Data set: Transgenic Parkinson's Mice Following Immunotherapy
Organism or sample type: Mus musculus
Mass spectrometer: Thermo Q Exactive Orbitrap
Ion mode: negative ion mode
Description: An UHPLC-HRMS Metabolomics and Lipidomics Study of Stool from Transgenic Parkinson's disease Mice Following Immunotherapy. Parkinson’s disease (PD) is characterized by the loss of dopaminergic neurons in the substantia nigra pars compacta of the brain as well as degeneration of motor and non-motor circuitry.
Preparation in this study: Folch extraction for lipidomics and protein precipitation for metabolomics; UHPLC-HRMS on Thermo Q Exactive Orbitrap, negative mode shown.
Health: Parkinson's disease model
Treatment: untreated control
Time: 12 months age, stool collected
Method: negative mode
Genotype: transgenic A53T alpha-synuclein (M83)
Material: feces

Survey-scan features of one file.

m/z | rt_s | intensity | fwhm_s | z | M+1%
1236.753 | 524 | 1.4e4 | 4 | - | -
384.969 | 524 | 3.5e4 | 94 | - | -
384.998 | 524 | 2.7e4 | 10 | - | -
521.008 | 524 | 2.7e4 | 9 | - | -
607.543 | 524 | 1.2e4 | 4 | - | -
647.119 | 525 | 1.3e4 | 4 | - | -
690.107 | 525 | 1.3e4 | 15 | - | -
1352.734 | 525 | 1.6e4 | 53 | - | -
1073.767 | 525 | 1.3e4 | 7 | - | -
436.877 | 525 | 1.2e4 | 6 | - | -
384.864 | 526 | 3.2e4 | 7 | - | -
730.819 | 526 | 1.3e4 | 20 | - | -
226.943 | 526 | 1.7e4 | 8 | - | -
384.887 | 526 | 1.3e4 | 11 | - | -
902.619 | 527 | 2.8e4 | 7 | - | -
788.624 | 527 | 2.1e4 | 7 | 1 | 54
715.573 | 528 | 6.5e4 | 7 | 1 | 45
248.997 | 528 | 3.3e4 | 4 | - | -
385.005 | 528 | 2.6e4 | 9 | - | -
521.020 | 528 | 2.3e4 | 9 | - | -
384.873 | 528 | 2.2e4 | 7 | - | -
226.948 | 528 | 1.4e4 | 4 | - | -
903.621 | 529 | 1.7e4 | 7 | - | -
227.011 | 529 | 1.3e4 | 4 | - | -
1337.764 | 530 | 3.1e4 | 37 | - | -
1744.685 | 531 | 1.5e4 | 12 | - | -
954.649 | 531 | 1.4e4 | 5 | - | -
846.615 | 531 | 1.3e4 | 6 | - | -
818.593 | 531 | 3.1e4 | 10 | - | -
792.937 | 531 | 1.6e4 | 5 | - | -
886.664 | 531 | 3.9e4 | 6 | 1 | 59
750.545 | 532 | 4.4e4 | 6 | 1 | 48
819.596 | 532 | 1.7e4 | 8 | - | -
700.529 | 533 | 6.2e4 | 7 | 1 | 43
595.542 | 533 | 4.5e4 | 7 | 1 | 40
845.612 | 533 | 4.0e4 | 9 | - | -
656.811 | 534 | 1.4e4 | 8 | - | -
384.864 | 534 | 1.5e4 | 3 | - | -
1473.737 | 534 | 1.7e4 | 28 | - | -
664.536 | 535 | 5.6e4 | 6 | - | -
726.544 | 535 | 2.1e4 | 11 | 1 | 43
799.820 | 535 | 1.3e4 | 10 | - | -
385.025 | 536 | 1.4e4 | 3 | - | -
730.576 | 537 | 5.3e4 | 7 | 1 | 44
248.989 | 538 | 1.8e4 | 15 | - | -
384.991 | 538 | 1.5e4 | 3 | - | -
248.917 | 539 | 2.6e4 | 5 | - | -
384.863 | 539 | 2.0e4 | 2 | - | -
384.850 | 539 | 1.9e4 | 3 | - | -
520.776 | 539 | 1.8e4 | 3 | - | -
520.835 | 539 | 1.4e4 | 15 | - | -
656.959 | 539 | 1.5e4 | 6 | - | -
316.874 | 539 | 1.4e4 | 22 | - | -
533.089 | 539 | 1.4e4 | 50 | - | -
384.858 | 540 | 3.5e4 | 3 | - | -
521.043 | 540 | 2.6e4 | 10 | - | -
385.019 | 540 | 2.4e4 | 8 | - | -
775.515 | 540 | 1.8e4 | 5 | - | -
248.932 | 540 | 1.3e4 | 5 | - | -
814.806 | 540 | 1.3e4 | 2 | - | -
756.555 | 541 | 4.0e4 | 7 | 1 | 47
249.003 | 541 | 3.2e4 | 16 | - | -
226.944 | 541 | 1.7e4 | 7 | - | -
520.877 | 541 | 5.6e4 | 42 | - | -
730.540 | 541 | 2.0e4 | 9 | 1 | 51
591.150 | 541 | 1.5e4 | 42 | - | -
575.136 | 541 | 1.5e4 | 38 | - | -
332.935 | 541 | 1.4e4 | 16 | - | -
696.098 | 541 | 1.4e4 | 24 | - | -
299.919 | 541 | 1.3e4 | 30 | - | -
697.092 | 541 | 1.3e4 | 20 | - | -
1146.528 | 542 | 1.9e4 | 8 | - | -
657.074 | 542 | 1.9e4 | 16 | - | -
520.985 | 542 | 1.6e4 | 15 | - | -
384.983 | 542 | 1.4e4 | 14 | - | -
631.040 | 542 | 1.4e4 | 7 | - | -
662.076 | 542 | 1.2e4 | 26 | - | -
637.129 | 542 | 1.2e4 | 9 | - | -
248.997 | 542 | 3.8e4 | 15 | - | -
520.789 | 542 | 3.8e4 | 4 | - | -
521.022 | 542 | 3.3e4 | 3 | - | -
385.006 | 542 | 3.1e4 | 2 | - | -
942.566 | 542 | 2.3e4 | 8 | 1 | 61
537.886 | 542 | 2.2e4 | 25 | - | -
792.937 | 542 | 1.9e4 | 7 | - | -
698.034 | 542 | 1.5e4 | 24 | - | -
699.187 | 542 | 1.2e4 | 5 | - | -
678.526 | 542 | 1.8e4 | 7 | 1 | 65
210.884 | 543 | 1.3e4 | 17 | - | -
1010.555 | 543 | 3.4e4 | 8 | 1 | 44
521.008 | 543 | 2.2e4 | 14 | - | -
520.834 | 543 | 2.1e4 | 4 | - | -
384.997 | 543 | 1.8e4 | 5 | - | -
1282.502 | 543 | 1.7e4 | 5 | - | -
746.570 | 543 | 1.5e4 | 4 | - | -
593.087 | 544 | 1.3e4 | 8 | - | -
538.883 | 544 | 2.3e4 | 35 | - | -
876.585 | 544 | 1.6e4 | 8 | - | -
613.094 | 544 | 1.6e4 | 32 | - | -
1078.543 | 544 | 1.6e4 | 7 | - | -
521.067 | 544 | 1.7e4 | 2 | - | -
385.035 | 544 | 1.4e4 | 2 | - | -
292.164 | 544 | 1.3e4 | 27 | - | -
384.871 | 545 | 1.7e4 | 12 | - | -
683.174 | 545 | 1.4e4 | 14 | - | -
356.105 | 545 | 1.5e4 | 4 | - | -
248.927 | 546 | 2.4e4 | 13 | - | -
708.117 | 546 | 1.5e4 | 31 | - | -
632.109 | 546 | 1.5e4 | 15 | - | -
667.002 | 546 | 1.4e4 | 36 | - | -
309.174 | 546 | 1.3e4 | 13 | - | -
597.846 | 546 | 1.3e4 | 30 | - | -
520.789 | 547 | 2.5e4 | 4 | - | -
521.020 | 547 | 2.5e4 | 8 | - | -
385.005 | 547 | 2.5e4 | 10 | - | -
226.944 | 547 | 1.4e4 | 3 | - | -
248.916 | 548 | 3.1e4 | 4 | - | -
248.985 | 548 | 1.9e4 | 19 | - | -
848.647 | 550 | 1.8e4 | 7 | 1 | 52
249.014 | 550 | 1.6e4 | 6 | - | -
248.923 | 551 | 3.5e4 | 5 | - | -
521.034 | 552 | 1.8e4 | 6 | - | -
1241.278 | 552 | 1.4e4 | 4 | 1 | 94
1744.681 | 552 | 1.3e4 | 9 | - | -
248.932 | 552 | 1.7e4 | 10 | - | -
1186.769 | 553 | 1.5e4 | 5 | - | -
1236.754 | 553 | 1.4e4 | 4 | - | -
745.009 | 554 | 1.3e4 | 18 | - | -
759.563 | 554 | 1.6e4 | 8 | - | -
805.814 | 554 | 1.3e4 | 3 | - | -
262.075 | 554 | 1.3e4 | 11 | - | -
1088.745 | 555 | 1.6e4 | 14 | - | -
401.925 | 555 | 1.4e4 | 10 | - | -
853.565 | 555 | 3.0e4 | 6 | - | -
1216.760 | 555 | 2.9e4 | 231 | - | -
505.011 | 555 | 1.5e4 | 8 | - | -
637.130 | 555 | 1.5e4 | 16 | - | -
629.043 | 555 | 1.5e4 | 27 | - | -
717.037 | 555 | 1.4e4 | 5 | - | -
424.987 | 555 | 1.3e4 | 14 | - | -
854.831 | 555 | 6.1e4 | 237 | - | -
916.799 | 555 | 4.4e4 | 11 | - | -
934.788 | 555 | 1.7e4 | 45 | - | -
631.041 | 555 | 1.7e4 | 14 | - | -
596.818 | 556 | 4.6e4 | 12 | - | -
785.580 | 556 | 4.4e4 | 8 | 1 | 62
906.840 | 556 | 2.5e4 | 8 | - | -
404.881 | 556 | 1.9e4 | 11 | - | -
926.809 | 556 | 1.5e4 | 9 | - | -
647.056 | 556 | 1.5e4 | 23 | - | -
676.878 | 556 | 1.5e4 | 13 | - | -
647.119 | 556 | 1.3e4 | 31 | - | -
1070.761 | 556 | 1.3e4 | 13 | - | -
484.929 | 556 | 6.0e4 | 503 | - | -
249.000 | 556 | 4.5e4 | 4 | - | -
385.012 | 556 | 4.1e4 | 9 | - | -
810.805 | 556 | 3.8e4 | 7 | 1 | 37
635.894 | 556 | 3.3e4 | 8 | - | -
610.509 | 556 | 2.2e4 | 7 | - | -
609.098 | 556 | 1.8e4 | 23 | - | -
936.792 | 556 | 1.7e4 | 7 | - | -
658.144 | 556 | 1.6e4 | 39 | - | -
816.796 | 556 | 1.6e4 | 12 | - | -
686.175 | 556 | 1.4e4 | 4 | - | -
653.048 | 556 | 1.3e4 | 2 | - | -
732.793 | 556 | 4.3e4 | 8 | - | -
1052.775 | 556 | 4.3e4 | 9 | - | -
521.030 | 556 | 4.0e4 | 7 | - | -
248.916 | 556 | 3.9e4 | 8 | - | -
787.054 | 556 | 1.7e4 | 44 | - | -
659.073 | 556 | 1.6e4 | 31 | - | -
1605.107 | 556 | 1.6e4 | 7 | - | -
1366.714 | 556 | 1.6e4 | 23 | - | -
1224.721 | 556 | 1.4e4 | 7 | - | -
749.002 | 556 | 1.4e4 | 37 | - | -
1124.767 | 556 | 1.4e4 | 12 | - | -
621.116 | 556 | 1.3e4 | 3 | - | -
626.548 | 557 | 6.0e4 | 7 | 1 | 47
654.861 | 557 | 4.7e4 | 9 | - | -
622.535 | 557 | 2.6e4 | 6 | - | -
777.539 | 557 | 2.2e4 | 6 | - | -
678.831 | 557 | 2.0e4 | 8 | - | -
1060.795 | 557 | 1.8e4 | 11 | - | -
896.819 | 557 | 1.8e4 | 34 | - | -
527.871 | 557 | 1.6e4 | 96 | - | -
687.168 | 557 | 1.6e4 | 16 | - | -
1201.788 | 557 | 6.7e4 | 235 | - | -
986.794 | 557 | 5.5e4 | 211 | - | -
734.791 | 557 | 4.2e4 | 7 | - | -
248.981 | 557 | 2.4e4 | 5 | - | -
1188.752 | 557 | 2.3e4 | 9 | - | -
734.985 | 557 | 2.2e4 | 10 | - | -
520.974 | 557 | 2.2e4 | 12 | - | -
677.295 | 557 | 2.2e4 | 3 | - | -
599.871 | 557 | 2.1e4 | 7 | - | -
384.976 | 557 | 2.0e4 | 26 | - | -
772.865 | 557 | 2.0e4 | 7 | - | -
1126.781 | 557 | 1.9e4 | 15 | - | -
809.809 | 557 | 1.8e4 | 3 | - | -
719.859 | 557 | 1.7e4 | 10 | - | -
